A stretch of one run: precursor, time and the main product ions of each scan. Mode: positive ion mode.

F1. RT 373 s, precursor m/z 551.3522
{"x": [111.0405,127.0342,141.0535,183.0984,186.0847,199.1022,287.1446,303.1399,465.2435,551.3538], "intensity": [5,5,5,5,5,7,5,6,13,100]}

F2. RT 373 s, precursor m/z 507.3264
{"x": [142.0623,155.0699,171.0671,184.1071,220.9455,382.1848,421.2110,422.2165,505.3325,507.3264], "intensity": [6,20,8,6,6,6,17,8,9,100]}

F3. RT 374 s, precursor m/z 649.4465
{"x": [168.0842,186.1110,391.8089,414.2509,459.2125,462.0276,577.3237,597.3459,601.2878,649.4509], "intensity": [13,10,12,12,10,11,12,11,10,100]}

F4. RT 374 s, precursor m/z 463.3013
{"x": [111.0424,132.1153,156.0480,170.1341,182.9530,222.1868,277.2586,322.2201,337.1045,463.3016], "intensity": [13,12,12,11,10,10,13,11,13,100]}

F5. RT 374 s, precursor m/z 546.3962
{"x": [117.9593,121.0649,144.0955,156.9793,215.0943,247.1306,322.8957,392.8457,453.0827,543.4042], "intensity": [93,89,93,87,100,89,87,89,89,93]}

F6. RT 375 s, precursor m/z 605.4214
{"x": [217.1366,219.2063,288.1176,315.1915,394.1604,398.8092,405.2423,476.1884,602.3229,605.4214], "intensity": [8,8,8,31,8,7,8,7,7,100]}

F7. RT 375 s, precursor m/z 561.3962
{"x": [94.0652,253.0670,260.0775,324.8263,356.8373,358.8969,500.3050,510.0708,556.2242,561.3958], "intensity": [4,4,4,4,3,5,3,4,4,100]}

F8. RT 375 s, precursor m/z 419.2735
{"x": [58.9741,109.1025,171.0723,186.1218,223.1015,261.9168,289.1351,322.2129,325.1277,419.2703], "intensity": [26,31,27,24,27,29,27,26,23,100]}

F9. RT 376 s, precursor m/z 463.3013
{"x": [148.0743,214.9570,227.8234,238.1645,247.1014,289.1451,346.6689,364.2065,385.2872,463.2982], "intensity": [11,13,11,15,11,12,11,12,12,100]}

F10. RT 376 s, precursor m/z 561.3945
{"x": [102.0679,126.0909,163.9527,248.0763,393.2085,442.2513,454.0913,479.2421,559.3234,561.3962], "intensity": [9,8,6,6,10,7,6,7,7,100]}

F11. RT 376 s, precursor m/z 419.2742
{"x": [120.9765,145.9915,171.0803,185.1238,186.1272,211.9357,278.9412,356.2182,379.2098,419.2743], "intensity": [13,11,12,11,14,11,13,12,12,100]}

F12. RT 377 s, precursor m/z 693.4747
{"x": [201.1301,314.1219,339.2052,403.2013,407.1556,416.1649,436.1281,689.3652,691.5356,693.4730], "intensity": [11,12,13,11,11,12,13,12,11,100]}

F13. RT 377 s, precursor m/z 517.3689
{"x": [164.8510,221.9850,226.1531,264.9080,282.9446,368.1944,383.7387,433.9569,479.5864,517.3694], "intensity": [6,5,6,6,6,6,5,5,6,100]}

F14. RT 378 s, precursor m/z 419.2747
{"x": [199.1590,234.1150,240.9247,256.0966,293.1253,293.1492,331.2247,349.9601,395.1963,419.2780], "intensity": [20,22,23,18,20,33,18,17,17,100]}

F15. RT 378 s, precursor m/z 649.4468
{"x": [216.9811,232.8741,254.8431,272.1288,300.8600,335.2322,371.1602,375.2590,376.3047,649.4476], "intensity": [8,8,7,9,7,8,8,7,7,100]}

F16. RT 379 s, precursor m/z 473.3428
{"x": [251.0100,251.0510,272.1389,305.1625,373.9880,389.7668,402.3427,465.7357,471.3522,473.3413], "intensity": [7,9,8,9,8,8,6,8,7,100]}

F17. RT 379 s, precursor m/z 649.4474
{"x": [101.9493,214.1700,301.1261,320.9174,349.4132,398.8212,407.2161,458.9439,605.2428,649.4527], "intensity": [12,15,14,12,12,15,15,16,12,100]}

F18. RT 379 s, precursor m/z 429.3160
{"x": [158.9631,161.1209,269.2081,306.6811,311.1097,315.1990,326.2377,345.1736,411.9814,429.3160], "intensity": [11,13,12,11,11,12,11,12,13,100]}

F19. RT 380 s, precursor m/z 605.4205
{"x": [111.0257,250.1058,265.9621,298.1356,302.1701,413.3036,421.1459,561.4046,603.4226,605.4207], "intensity": [9,8,9,8,8,9,9,10,8,100]}

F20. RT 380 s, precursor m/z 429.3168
{"x": [93.0641,107.0849,139.8835,171.0623,194.0937,226.1324,235.0114,358.2375,364.9327,429.3181], "intensity": [10,8,7,7,8,8,8,8,9,100]}

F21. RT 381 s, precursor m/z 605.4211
{"x": [128.9590,137.1218,193.0497,320.9318,328.1567,365.2446,458.9440,521.3118,564.5831,605.4232], "intensity": [15,19,17,15,15,16,14,15,18,100]}

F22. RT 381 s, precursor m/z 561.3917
{"x": [133.0780,228.0850,299.7152,308.2552,334.9374,471.3150,517.0986,536.7529,559.3725,561.3926], "intensity": [9,7,6,7,6,7,6,7,7,100]}

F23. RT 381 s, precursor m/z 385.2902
{"x": [163.0824,175.1395,176.0415,205.0303,212.1417,225.1756,269.2245,303.1951,309.7947,385.2916], "intensity": [18,24,20,21,23,19,21,22,17,100]}

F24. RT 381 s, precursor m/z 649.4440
{"x": [158.9706,173.0988,302.1044,339.9648,350.2862,391.1907,406.8307,480.6990,503.3327,649.4423], "intensity": [51,42,53,44,39,48,56,59,49,100]}

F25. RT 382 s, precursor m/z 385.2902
{"x": [73.9570,105.0657,107.0849,116.1053,146.0949,188.8607,227.1330,251.0067,383.2711,385.2857], "intensity": [15,20,21,17,23,21,17,16,15,100]}

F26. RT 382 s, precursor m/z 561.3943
{"x": [101.0570,118.9904,157.0989,171.0648,247.2589,300.9153,371.1718,415.2398,415.8363,561.3915], "intensity": [17,14,14,15,15,16,17,16,14,100]}

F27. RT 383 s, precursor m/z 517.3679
{"x": [105.0004,109.1066,115.0205,191.9339,214.0883,256.9030,365.1491,370.3513,379.4424,517.3688], "intensity": [12,10,12,10,10,13,10,11,12,100]}

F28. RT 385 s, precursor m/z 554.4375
{"x": [128.1061,166.1534,247.1206,283.2609,284.2667,300.3013,313.1913,340.3205,341.3242,554.4299], "intensity": [13,12,11,100,20,10,11,89,36,14]}

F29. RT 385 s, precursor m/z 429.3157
{"x": [135.1201,145.0509,159.0610,194.2324,202.2497,227.0942,303.1016,346.1655,360.0293,429.3167], "intensity": [16,16,17,14,13,13,16,13,14,100]}

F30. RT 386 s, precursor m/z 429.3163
{"x": [90.9792,134.0972,159.0661,169.0974,262.1749,311.2891,317.7948,419.2206,425.2818,429.3118], "intensity": [11,8,8,11,8,8,8,8,8,100]}

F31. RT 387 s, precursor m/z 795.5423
{"x": [107.9684,293.0202,297.7854,355.2679,414.8673,420.2033,449.1727,491.5913,537.3713,795.5397], "intensity": [17,16,13,29,15,16,13,15,15,100]}

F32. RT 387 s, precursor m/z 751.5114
{"x": [210.1780,376.4056,481.9525,543.3862,579.6317,608.6808,701.9918,723.6779,745.7265,751.5157], "intensity": [5,7,5,7,6,6,5,5,5,100]}

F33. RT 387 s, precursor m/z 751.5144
{"x": [135.0045,297.2463,338.8648,345.2515,368.3501,409.1264,413.2653,459.7803,572.8137,751.5148], "intensity": [4,5,5,5,6,5,6,5,5,100]}

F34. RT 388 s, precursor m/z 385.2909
{"x": [90.9488,108.9966,147.1145,151.0367,222.1425,230.1096,270.8305,327.2057,333.1078,385.2874], "intensity": [14,13,15,13,13,17,17,13,14,100]}

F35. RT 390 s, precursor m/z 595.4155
{"x": [150.0671,221.1509,222.1572,309.1511,309.2029,310.2056,311.2141,355.2113,439.3516,567.9174], "intensity": [9,13,8,8,100,32,13,7,7,13]}

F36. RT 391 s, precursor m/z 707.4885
{"x": [125.0539,230.1155,247.1620,309.1994,310.1907,313.2057,348.8963,520.8256,664.5304,707.4901], "intensity": [9,13,11,10,10,9,12,10,11,100]}

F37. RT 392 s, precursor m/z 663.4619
{"x": [117.0530,159.1111,216.8962,245.1477,376.8377,451.5121,481.2646,563.4152,659.3120,663.4626], "intensity": [3,3,3,3,2,3,3,3,4,100]}

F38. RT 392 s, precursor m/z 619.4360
{"x": [150.1402,282.8777,287.0877,347.6629,432.1263,437.2312,484.0822,556.7828,589.6699,619.4357], "intensity": [2,3,3,2,2,5,3,2,3,100]}

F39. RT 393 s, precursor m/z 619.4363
{"x": [178.9663,323.1998,331.1597,401.1778,436.8519,437.2441,547.9606,570.9094,616.3893,619.4376], "intensity": [2,3,2,2,2,4,2,2,2,100]}

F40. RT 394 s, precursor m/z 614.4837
{"x": [128.9884,134.0878,151.0708,156.9543,233.0170,309.1973,434.8075,437.2389,455.1780,513.1367], "intensity": [81,82,98,72,93,81,100,84,72,86]}

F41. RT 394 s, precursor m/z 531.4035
{"x": [98.0267,104.9997,106.9963,223.0361,258.9137,285.1486,349.1767,358.8744,488.0404,519.7586], "intensity": [93,79,79,79,100,79,78,76,78,81]}

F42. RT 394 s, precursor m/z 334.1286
{"x": [94.9242,107.0508,119.0839,184.0774,187.1578,198.0614,264.1165,266.1249,300.0942,332.3272], "intensity": [53,56,100,57,53,60,58,56,55,63]}

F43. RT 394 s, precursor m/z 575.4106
{"x": [184.0774,310.2134,327.0364,340.3502,344.9075,393.2120,519.3369,537.5417,573.5378,575.4121], "intensity": [2,2,2,2,2,2,2,2,2,100]}

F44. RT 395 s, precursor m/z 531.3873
{"x": [105.0004,143.0224,163.1053,249.1185,255.1676,259.1733,356.0597,367.3282,471.1465,531.3839], "intensity": [6,6,6,5,5,5,5,5,6,100]}

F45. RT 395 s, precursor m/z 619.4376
{"x": [119.0882,321.2349,337.3532,387.0642,402.3628,458.6669,492.3106,520.3080,613.6008,619.4331], "intensity": [32,26,25,27,24,21,24,31,24,100]}

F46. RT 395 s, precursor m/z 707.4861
{"x": [76.0479,173.0621,215.0535,304.9930,340.3171,361.1669,380.8515,457.1932,502.3329,707.4935], "intensity": [14,17,12,14,25,12,12,16,19,100]}

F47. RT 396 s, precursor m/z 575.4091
{"x": [129.0539,197.0160,226.9470,351.3690,393.2165,394.2077,450.5483,453.0232,552.4797,575.4125], "intensity": [10,12,13,11,15,12,11,12,11,100]}

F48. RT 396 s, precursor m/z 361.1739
{"x": [87.0043,103.0536,127.8493,133.0636,134.0647,134.9766,139.0395,153.0638,192.0304,340.3205], "intensity": [50,43,42,100,34,34,38,34,37,31]}

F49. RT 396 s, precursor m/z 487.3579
{"x": [154.9484,250.1844,267.9587,268.0630,341.2391,351.1303,425.2320,485.3622,485.4538,487.3589], "intensity": [4,4,4,4,5,5,4,5,5,100]}

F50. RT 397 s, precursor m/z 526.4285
{"x": [107.0519,108.1027,109.0983,166.8658,326.1297,415.1100,435.8414,439.2345,464.3963,523.3129], "intensity": [88,70,74,88,100,72,76,78,74,82]}

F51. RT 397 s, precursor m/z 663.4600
{"x": [184.8856,199.1000,307.1238,311.2641,313.2090,420.2027,511.7848,606.9085,607.3303,663.4626], "intensity": [11,14,12,13,13,12,15,17,11,100]}

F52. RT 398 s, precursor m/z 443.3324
{"x": [174.0557,185.0940,220.9246,230.1152,245.1507,266.0884,271.1479,274.1254,383.3215,443.3325], "intensity": [5,5,5,6,5,6,6,4,6,100]}

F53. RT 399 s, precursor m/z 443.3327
{"x": [137.0215,171.0648,261.1353,269.1198,343.2643,366.2682,385.8588,412.1752,424.7232,443.3345], "intensity": [6,5,15,6,5,6,5,6,5,100]}

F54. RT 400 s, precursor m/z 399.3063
{"x": [173.1145,217.1026,226.0874,255.0054,263.2005,284.2050,309.2099,358.8141,374.1535,399.3059], "intensity": [9,14,9,9,11,9,9,9,11,100]}

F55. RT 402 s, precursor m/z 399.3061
{"x": [116.0690,146.0037,179.1609,209.1203,295.1944,310.9239,337.9714,341.3424,363.9753,399.3064], "intensity": [10,12,10,12,10,9,10,10,10,100]}

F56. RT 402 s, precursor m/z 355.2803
{"x": [95.0504,113.0376,113.0757,157.9062,178.9265,184.1099,201.9865,298.1976,320.3901,355.2797], "intensity": [24,28,23,23,23,22,20,22,21,100]}

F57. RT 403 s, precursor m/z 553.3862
{"x": [94.0093,117.9615,143.0510,174.0219,222.0921,233.2299,313.1805,314.1880,315.1851,341.2138], "intensity": [24,40,31,25,24,28,100,59,25,25]}

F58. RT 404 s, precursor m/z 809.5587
{"x": [262.0474,278.8818,280.8630,295.0748,375.8767,381.9556,385.3239,537.4036,660.8469,809.5652], "intensity": [20,16,17,14,15,16,15,15,14,100]}

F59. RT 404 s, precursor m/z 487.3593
{"x": [123.1183,124.9493,151.1516,210.0941,211.0502,215.0506,245.2164,291.1728,301.1434,487.3619], "intensity": [12,11,11,11,13,11,11,12,12,100]}

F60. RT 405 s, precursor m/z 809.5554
{"x": [139.0138,295.1156,348.1902,351.1678,493.0173,537.3811,541.4110,589.1435,622.7358,809.5534], "intensity": [20,17,21,21,17,19,18,19,21,100]}

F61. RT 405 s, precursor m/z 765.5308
{"x": [155.9660,161.0123,172.1338,258.9778,265.9621,301.1364,413.2591,564.3560,569.3104,765.5276], "intensity": [16,13,13,14,15,13,14,14,13,100]}

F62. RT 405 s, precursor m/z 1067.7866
{"x": [101.0590,234.1334,238.7763,287.2936,313.1812,519.4002,553.3871,554.3962,555.3879,556.2807], "intensity": [20,20,19,19,100,20,59,28,23,20]}

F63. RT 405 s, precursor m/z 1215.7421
{"x": [265.9523,313.1774,537.3884,594.7706,667.0314,826.5912,978.6972,986.9212,1041.9032,1215.7432], "intensity": [28,27,28,28,27,29,29,29,35,100]}

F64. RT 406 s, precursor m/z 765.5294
{"x": [107.9724,273.1477,283.1221,369.7620,408.2408,471.4184,511.2086,537.3896,730.6758,765.5295], "intensity": [11,14,10,10,10,15,12,18,11,100]}

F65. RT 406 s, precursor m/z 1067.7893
{"x": [270.1068,273.1773,313.1801,313.2654,314.1840,328.1818,429.8166,553.3930,554.3830,752.6716], "intensity": [17,26,85,21,36,17,20,100,26,22]}

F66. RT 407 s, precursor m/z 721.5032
{"x": [155.0055,237.1766,246.1336,313.8717,358.2299,436.9767,494.0255,684.1446,685.1966,721.5042], "intensity": [6,7,5,8,8,6,8,6,7,100]}

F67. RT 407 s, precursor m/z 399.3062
{"x": [131.0833,149.9988,170.0096,208.1025,216.0997,248.0891,340.1849,368.1029,384.3786,399.3070], "intensity": [21,17,15,16,17,17,15,16,16,100]}

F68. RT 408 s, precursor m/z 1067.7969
{"x": [263.1973,313.1841,314.1736,441.1557,451.1571,534.0218,553.3886,554.3914,555.3840,555.4241], "intensity": [18,84,25,19,19,20,100,63,21,26]}

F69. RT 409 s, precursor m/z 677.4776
{"x": [201.1188,362.9655,414.2709,481.2578,541.3550,565.6945,567.3478,579.4008,674.3918,677.4779], "intensity": [6,5,5,5,5,5,5,5,5,100]}

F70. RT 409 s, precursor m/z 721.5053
{"x": [337.1006,344.7963,392.6758,455.8617,464.2718,476.1925,494.8527,556.6841,652.4965,721.4986], "intensity": [15,18,17,16,19,18,17,18,16,100]}

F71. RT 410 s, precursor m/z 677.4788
{"x": [371.0222,380.4240,437.2512,493.2249,522.8031,538.3935,582.5817,601.5024,605.3943,677.4808], "intensity": [6,5,5,4,5,5,4,6,6,100]}

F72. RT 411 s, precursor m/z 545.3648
{"x": [271.1972,279.1807,298.1526,318.1031,334.1800,379.7527,385.1866,444.1202,507.3099,545.3602], "intensity": [23,19,18,19,20,20,17,19,18,100]}

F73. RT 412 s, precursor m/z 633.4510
{"x": [120.0852,133.0895,215.1266,247.1308,517.3522,524.3475,593.4683,630.8785,631.4085,633.4528], "intensity": [3,3,4,3,3,4,3,3,3,100]}

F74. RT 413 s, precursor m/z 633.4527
{"x": [179.1048,194.9931,199.0328,232.1095,261.0479,381.2088,453.9432,591.3824,618.5359,633.4540], "intensity": [19,18,17,17,20,17,18,21,17,100]}

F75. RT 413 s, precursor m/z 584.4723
{"x": [128.1038,148.8237,219.0178,280.6960,312.2980,321.0957,368.3488,369.3456,437.1057,529.4185], "intensity": [36,32,31,33,29,29,100,33,31,29]}

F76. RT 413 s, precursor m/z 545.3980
{"x": [117.0832,155.9063,164.1516,220.9810,391.2024,417.8886,431.0555,532.2984,533.3183,545.3976], "intensity": [5,8,5,6,6,5,7,6,6,100]}

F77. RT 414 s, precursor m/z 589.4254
{"x": [216.9870,236.2089,260.3215,273.2596,340.3242,481.3447,493.9987,494.4854,583.0574,589.4266], "intensity": [7,7,7,7,7,11,8,7,8,100]}

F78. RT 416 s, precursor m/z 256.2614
{"x": [105.0697,120.0828,153.0662,171.1053,173.1091,178.9130,186.1788,195.1069,250.9625,256.2619], "intensity": [17,31,18,16,21,17,23,17,17,100]}

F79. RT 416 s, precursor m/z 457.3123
{"x": [121.0225,123.1138,249.0648,252.1432,261.0123,262.1165,286.2923,311.1306,415.2322,455.3518], "intensity": [100,63,77,76,76,61,61,76,61,63]}

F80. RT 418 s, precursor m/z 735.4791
{"x": [100.0749,107.9661,145.1102,226.9470,290.8908,372.2692,528.1732,537.3919,662.0796,735.4749], "intensity": [12,12,13,13,15,12,13,15,14,100]}

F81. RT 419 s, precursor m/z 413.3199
{"x": [203.0826,203.1734,237.1521,260.7618,283.2529,341.1658,383.0959,390.1324,410.3752,413.3187], "intensity": [27,20,26,21,19,24,20,18,21,100]}

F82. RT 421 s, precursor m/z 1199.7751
{"x": [219.1698,292.8801,378.9929,447.7769,537.3931,563.2451,738.4979,752.6771,850.0798,1199.7687], "intensity": [18,19,16,16,34,19,16,15,16,100]}

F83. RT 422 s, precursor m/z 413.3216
{"x": [153.0686,253.1650,259.2435,268.1965,275.7987,313.1596,345.8800,393.2795,396.2929,413.3174], "intensity": [24,33,37,26,27,31,34,24,24,100]}

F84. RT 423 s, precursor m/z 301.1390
{"x": [44.9937,86.9783,131.0012,170.0977,184.1097,190.0772,198.1267,199.1225,226.1621,242.1899], "intensity": [54,47,45,47,48,54,100,52,45,57]}

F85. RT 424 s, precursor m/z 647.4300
{"x": [105.0718,221.2384,259.0322,308.8983,378.8302,400.1697,435.1893,582.3848,583.7737,647.4317], "intensity": [22,21,23,22,22,23,29,23,22,100]}

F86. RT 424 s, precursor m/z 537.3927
{"x": [44.9804,110.1006,216.9800,274.1817,320.8390,402.2390,421.1174,523.3406,534.8639,537.3923], "intensity": [5,5,8,5,5,5,5,5,6,100]}

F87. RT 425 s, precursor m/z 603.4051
{"x": [216.9696,250.1783,263.9631,279.1443,309.2099,389.2209,471.3235,516.3611,537.3785,603.4084], "intensity": [23,23,25,23,22,24,21,26,31,100]}

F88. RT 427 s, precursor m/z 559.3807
{"x": [158.0910,158.9606,221.1349,268.9992,308.3216,309.1995,521.4072,556.4921,557.4409,559.3820], "intensity": [23,17,20,17,18,16,16,17,18,100]}

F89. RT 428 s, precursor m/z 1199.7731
{"x": [151.1516,219.1787,312.8394,429.8457,537.4016,538.3772,539.3845,553.2898,685.4253,1199.7881], "intensity": [36,50,42,33,36,43,38,32,48,100]}

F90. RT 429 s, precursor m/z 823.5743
{"x": [197.9699,218.9972,311.0641,317.1171,332.1637,454.0661,537.3915,569.3743,666.3375,823.5681], "intensity": [16,12,11,14,11,12,29,12,16,100]}

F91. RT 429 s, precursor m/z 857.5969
{"x": [174.9972,182.1946,214.1292,290.1514,537.3755,539.4028,755.5135,756.4965,757.4991,814.5651], "intensity": [47,58,61,48,100,55,77,66,53,72]}

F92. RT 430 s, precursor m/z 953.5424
{"x": [149.0568,163.1076,240.2733,416.1001,438.2881,537.3951,538.3995,563.2231,620.2972,675.3495], "intensity": [25,48,21,22,22,100,46,46,23,23]}

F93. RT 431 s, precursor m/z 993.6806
{"x": [201.8590,230.2120,239.1792,332.3414,417.2417,479.2814,484.3055,516.7452,537.3945,538.3954], "intensity": [29,40,46,29,29,36,36,31,100,37]}

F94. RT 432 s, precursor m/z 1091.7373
{"x": [240.9561,272.0927,409.1417,410.1500,411.1400,539.4071,577.3344,578.3349,579.3349,580.3327], "intensity": [22,13,13,19,24,14,100,37,41,19]}

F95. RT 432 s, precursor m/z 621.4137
{"x": [186.9448,240.9581,242.9556,244.9513,409.1444,537.3947,577.3290,578.3310,579.3275,621.4123], "intensity": [68,68,100,37,43,50,42,82,42,45]}

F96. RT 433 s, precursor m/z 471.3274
{"x": [206.1518,207.9217,216.0909,232.2096,251.0542,252.1781,288.1478,312.2834,469.3373,471.3229], "intensity": [27,32,27,26,22,26,23,25,32,100]}

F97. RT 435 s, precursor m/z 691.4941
{"x": [192.8784,259.2247,333.0897,352.9008,459.2939,472.1711,668.0707,687.2618,689.5309,691.4928], "intensity": [17,18,15,14,15,15,15,16,16,100]}

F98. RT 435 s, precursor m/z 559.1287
{"x": [194.1047,209.0366,224.8769,227.0498,269.0056,281.0529,328.1313,521.3978,557.4308,559.1320], "intensity": [29,28,23,31,25,23,24,27,25,100]}

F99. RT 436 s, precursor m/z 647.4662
{"x": [115.0717,254.8400,305.1701,425.3757,537.3914,561.3952,592.5201,603.4126,604.4643,647.4630], "intensity": [10,13,14,10,24,14,10,10,11,100]}

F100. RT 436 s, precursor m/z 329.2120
{"x": [134.9419,151.0561,160.9592,162.9379,175.0209,176.0652,216.9804,240.2517,247.8758,296.1455], "intensity": [100,26,26,30,23,29,27,23,24,25]}

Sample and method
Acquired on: maXis
Extract: methanol
Dose: 10 µM
Run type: standard
Study: NIH Pharmacologically Active Library
Repository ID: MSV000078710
